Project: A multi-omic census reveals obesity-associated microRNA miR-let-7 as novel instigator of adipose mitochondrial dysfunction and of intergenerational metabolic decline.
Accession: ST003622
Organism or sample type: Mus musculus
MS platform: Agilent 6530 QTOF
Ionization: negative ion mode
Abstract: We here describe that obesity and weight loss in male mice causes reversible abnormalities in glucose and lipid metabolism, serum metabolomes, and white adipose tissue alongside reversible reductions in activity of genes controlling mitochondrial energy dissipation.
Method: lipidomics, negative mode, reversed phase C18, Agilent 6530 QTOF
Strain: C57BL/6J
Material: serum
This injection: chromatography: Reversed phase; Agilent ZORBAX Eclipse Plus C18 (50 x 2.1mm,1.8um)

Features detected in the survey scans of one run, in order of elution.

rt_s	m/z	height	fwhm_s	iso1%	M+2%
390	353.205	1.6e3	17	-	-
390	449.000	1.1e3	7	-	-
391	174.002	1.8e3	21	-	-
391	1036.643	1.6e3	15	75	-
391	880.642	1.5e3	26	-	-
391	171.097	1.3e3	11	-	-
391	667.597	2.5e3	7	-	-
391	956.661	2.3e3	8	-	-
391	875.645	1.1e3	4	-	-
392	219.004	1.4e3	5	-	-
392	879.644	1.4e3	7	-	-
392	233.028	1.1e3	16	-	-
392	924.672	3.3e3	8	56	33
392	878.648	2.4e3	7	65	-
392	225.010	1.7e3	13	-	-
392	456.995	1.5e3	28	-	-
392	321.002	1.4e3	18	-	-
392	746.547	1.2e3	10	70	-
393	563.465	1.4e3	7	-	-
393	1002.638	1.2e3	8	-	-
393	957.669	1.2e3	6	-	-
393	421.156	2.1e3	18	-	-
393	234.976	1.2e3	9	-	-
393	794.572	1.1e3	18	-	-
394	818.606	3.0e3	5	-	-
394	978.643	1.9e3	9	71	-
394	288.013	1.5e3	4	-	-
394	202.035	1.2e3	3	-	-
394	297.083	1.1e3	15	-	-
394	113.072	2.4e3	19	-	-
394	430.156	1.5e3	44	-	-
394	233.032	1.4e3	7	-	-
395	834.573	1.9e3	4	-	-
395	155.001	1.9e3	4	-	-
395	225.013	1.6e3	12	-	-
395	300.009	1.6e3	14	-	-
395	221.001	1.4e3	12	-	-
395	269.247	1.3e3	5	-	-
395	221.153	1.2e3	9	-	-
395	899.653	1.9e3	9	-	-
395	447.033	1.3e3	19	-	-
396	581.429	2.3e3	7	-	-
396	802.580	2.1e3	6	-	-
396	401.137	1.4e3	14	-	-
396	822.627	1.2e3	11	-	-
396	363.250	1.2e3	27	-	-
396	1091.684	2.3e3	7	60	39
396	335.034	1.6e3	63	-	-
397	1003.660	2.0e3	8	67	33
397	1173.684	1.5e3	9	72	-
397	352.212	2.1e3	38	-	-
397	821.626	1.8e3	9	-	-
397	1085.668	1.4e3	8	65	-
397	174.001	1.1e3	7	-	-
398	771.635	2.2e3	7	57	-
398	628.531	1.5e3	4	41	-
398	160.061	1.3e3	43	-	-
398	531.443	1.3e3	8	-	-
398	197.049	2.6e3	118	-	-
398	929.673	2.5e3	10	-	-
398	253.032	1.7e3	14	-	-
398	475.211	1.3e3	35	-	-
398	212.101	1.1e3	17	-	-
399	466.309	1.5e3	21	-	-
399	704.555	1.5e3	11	45	-
399	926.679	1.3e3	6	-	-
399	888.660	1.3e3	5	71	-
399	852.649	1.2e3	8	55	-
399	970.710	1.2e3	12	-	-
399	884.648	1.1e3	3	-	-
399	294.180	1.6e3	49	-	-
399	417.035	1.3e3	59	-	-
400	914.659	2.5e3	7	-	-
400	818.591	1.8e3	10	-	-
400	836.633	1.8e3	9	-	-
400	875.682	1.2e3	7	-	-
400	719.530	1.2e3	11	-	-
400	956.682	1.2e3	5	-	-
400	1118.700	2.3e3	9	-	-
400	269.091	1.9e3	21	-	-
400	930.653	1.5e3	9	-	-
400	1037.700	1.5e3	9	-	-
400	171.134	1.2e3	17	-	-
400	931.668	1.1e3	9	-	-
401	400.146	3.4e3	63	-	-
401	858.663	3.0e3	7	-	-
401	942.681	2.5e3	8	76	-
401	804.611	2.4e3	8	57	-
401	861.674	1.8e3	4	-	-
401	172.031	1.1e3	7	-	-
401	1029.678	2.5e3	9	60	-
401	1111.682	2.1e3	8	67	29
401	1193.686	1.7e3	8	67	-
401	171.098	1.5e3	5	-	-
401	699.520	1.2e3	6	-	-
402	849.645	2.8e3	9	71	31
402	1199.702	2.4e3	8	-	-
402	181.071	2.2e3	34	-	-
402	890.688	1.8e3	10	-	-
402	884.662	1.3e3	3	-	-
